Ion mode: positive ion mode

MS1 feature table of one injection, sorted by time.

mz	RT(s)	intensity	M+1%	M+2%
117.935	190	1.3e1	-	-
171.993	190	1.0e1	-	-
116.067	191	6.6e0	-	-
159.091	192	2.8e1	-	-
130.067	192	2.0e1	-	-
120.086	192	7.0e0	-	-
483.041	194	3.9e1	-	-
140.991	195	8.1e0	-	-
166.087	195	1.6e1	-	-
169.981	196	1.1e1	-	-
112.957	196	1.3e1	-	-
130.005	196	1.2e1	-	-
342.700	197	1.1e1	-	-
112.018	197	1.2e1	-	-
295.118	198	1.5e1	-	-
156.969	199	1.1e1	-	-
338.091	199	3.8e1	-	-
277.120	199	2.7e1	-	-
110.019	199	1.1e1	-	-
130.008	200	8.9e0	-	-
261.143	200	5.1e1	-	-
117.937	200	1.3e1	-	-
265.160	201	3.4e1	-	-
730.162	202	4.8e1	-	-
263.145	202	2.1e1	-	-
111.018	203	3.8e1	-	-
145.937	204	1.8e1	-	-
186.957	204	4.1e1	-	-
115.963	204	1.5e1	-	-
102.012	204	1.2e1	-	-
102.019	205	1.6e1	-	-
236.945	205	8.1e0	-	-
599.156	205	2.2e1	-	-
142.962	206	6.1e0	-	-
111.982	207	2.0e1	-	-
130.006	207	1.3e1	-	-
114.968	207	1.2e1	-	-
581.148	208	1.4e1	-	-
787.223	209	2.5e1	-	-
186.957	209	3.9e1	-	-
115.968	210	1.1e1	-	-
141.962	210	4.6e1	-	-
158.003	210	2.8e1	-	-
158.006	212	2.2e1	-	-
114.972	212	1.6e1	-	-
139.986	212	1.0e1	-	-
102.012	212	1.1e1	-	-
127.074	213	3.2e1	-	-
154.995	214	1.3e1	-	-
376.162	214	1.1e1	-	-
743.201	214	2.7e1	-	-
110.018	214	1.3e1	-	-
171.986	214	1.3e1	-	-
186.960	215	3.6e1	-	-
147.050	215	8.7e0	-	-
182.970	215	8.1e0	-	-
436.175	217	4.1e1	-	-
725.059	217	1.1e1	-	-
603.123	217	3.8e1	-	-
597.146	217	3.1e1	-	-
159.965	217	1.4e1	-	-
647.143	217	1.1e1	-	-
141.958	218	4.3e1	-	-
680.054	218	3.9e1	-	-
619.105	218	1.5e1	-	-
339.547	218	1.4e1	-	-
565.158	218	1.1e1	-	-
140.959	218	7.6e0	-	-
114.967	219	1.3e1	-	-
158.001	220	2.8e1	-	-
112.960	220	1.6e1	-	-
141.962	221	4.7e1	-	-
449.103	221	4.4e1	-	-
467.112	221	3.5e1	-	-
468.118	221	1.8e1	-	-
100.507	222	1.1e1	-	-
401.156	222	4.4e1	-	-
186.956	222	3.4e1	-	-
159.968	222	1.3e1	-	-
171.992	223	1.7e1	-	-
111.520	223	8.1e0	-	-
255.123	223	1.8e1	-	-
117.936	224	8.1e0	-	-
565.154	225	7.1e0	-	-
409.185	227	1.4e1	-	-
145.933	228	1.9e1	-	-
117.931	228	9.1e0	-	-
676.091	228	1.6e1	-	-
102.019	228	9.7e0	-	-
597.146	229	3.9e1	-	-
338.545	229	3.5e1	37	-
619.106	229	1.6e1	-	-
925.084	229	1.3e1	-	-
683.101	229	1.2e1	-	-
680.061	229	5.3e1	-	-
1215.205	229	4.7e1	-	-
681.075	229	4.6e1	27	-
112.949	229	6.1e0	-	-
406.159	230	3.7e1	-	-
100.507	230	1.1e1	-	-
128.949	231	4.3e1	-	-
115.966	231	1.4e1	-	-
1214.201	232	4.2e1	-	-
584.968	232	1.1e1	-	-
1216.207	232	2.7e1	-	-
339.039	232	1.2e1	-	-
171.111	232	1.0e1	-	-
582.706	233	2.1e1	-	-
604.124	233	1.7e1	-	-
359.221	233	9.1e0	-	-
598.144	233	8.9e0	-	-
599.611	233	3.3e1	-	-
600.609	233	3.1e1	-	-
159.962	233	1.0e1	-	-
1130.288	234	2.5e1	-	-
209.153	235	3.2e1	-	-
385.126	236	3.8e1	-	-
627.151	236	3.6e1	-	-
171.990	236	1.0e1	-	-
617.609	236	9.1e0	-	-
664.565	236	1.5e1	-	-
633.136	237	5.0e1	-	-
447.098	237	1.8e1	-	-
156.965	238	9.1e0	-	-
325.140	238	8.1e0	-	-
102.012	238	1.7e1	-	-
758.211	238	1.7e1	-	-
640.782	239	1.5e1	-	-
112.013	239	2.0e1	-	-
727.215	240	3.1e1	-	-
158.002	240	2.5e1	-	-
139.979	240	9.1e0	-	-
154.985	240	7.3e0	-	-
126.956	241	8.1e0	-	-
209.155	242	4.6e1	-	-
263.137	242	1.4e1	-	-
117.940	242	8.1e0	-	-
352.156	242	1.5e1	-	-
110.016	242	1.5e1	-	-
660.798	243	2.0e1	-	-
111.984	243	1.9e1	-	-
145.931	243	1.5e1	-	-
115.969	243	1.3e1	-	-
171.995	243	1.1e1	-	-
593.113	244	2.6e1	-	-
566.785	244	1.9e1	-	-
619.054	245	3.5e1	-	-
587.133	245	3.3e1	-	-
595.164	245	3.0e1	-	-
139.989	245	9.2e0	-	-
788.237	246	2.1e1	-	-
478.561	246	1.8e1	-	-
169.976	246	1.0e1	-	-
640.271	246	9.1e0	-	-
100.506	246	8.1e0	-	-
701.088	246	5.2e1	-	-
1071.113	246	4.1e1	-	-
612.160	246	3.7e1	-	-
678.123	246	2.8e1	-	-
111.988	247	1.3e1	-	-
182.984	248	6.1e0	-	-
151.036	248	3.8e1	-	-
159.104	249	3.0e1	-	-
158.003	249	2.5e1	-	-
447.085	249	2.3e1	-	-
117.938	249	1.0e1	-	-
111.020	250	2.8e1	-	-
956.111	250	2.1e1	-	-
589.107	250	1.9e1	-	-
171.999	250	1.2e1	-	-
592.612	250	3.6e1	-	-
636.069	250	8.1e0	-	-
366.204	250	7.1e0	-	-
603.108	251	3.7e1	-	-
1747.348	251	3.2e1	-	-
331.545	251	1.6e1	-	-
330.548	251	4.3e1	40	-
659.078	251	2.4e1	-	-
145.928	252	1.2e1	-	-
181.050	252	5.3e1	-	-
611.162	254	3.7e1	-	-
117.962	254	1.3e1	-	-
115.963	255	1.2e1	-	-
159.962	255	1.0e1	-	-
112.967	257	1.2e1	-	-
111.982	257	1.5e1	-	-
654.085	257	1.1e1	-	-
647.091	258	1.9e1	-	-
1837.386	258	3.1e1	-	-
633.101	258	3.0e1	-	-
648.575	258	2.9e1	-	-
636.232	258	2.6e1	-	-
690.105	258	7.1e0	-	-
158.000	259	2.2e1	-	-
279.174	260	3.1e1	-	-
112.017	260	1.2e1	-	-
130.010	261	1.7e1	-	-
102.011	261	1.3e1	-	-
241.887	261	6.7e0	-	-
114.970	261	1.6e1	-	-
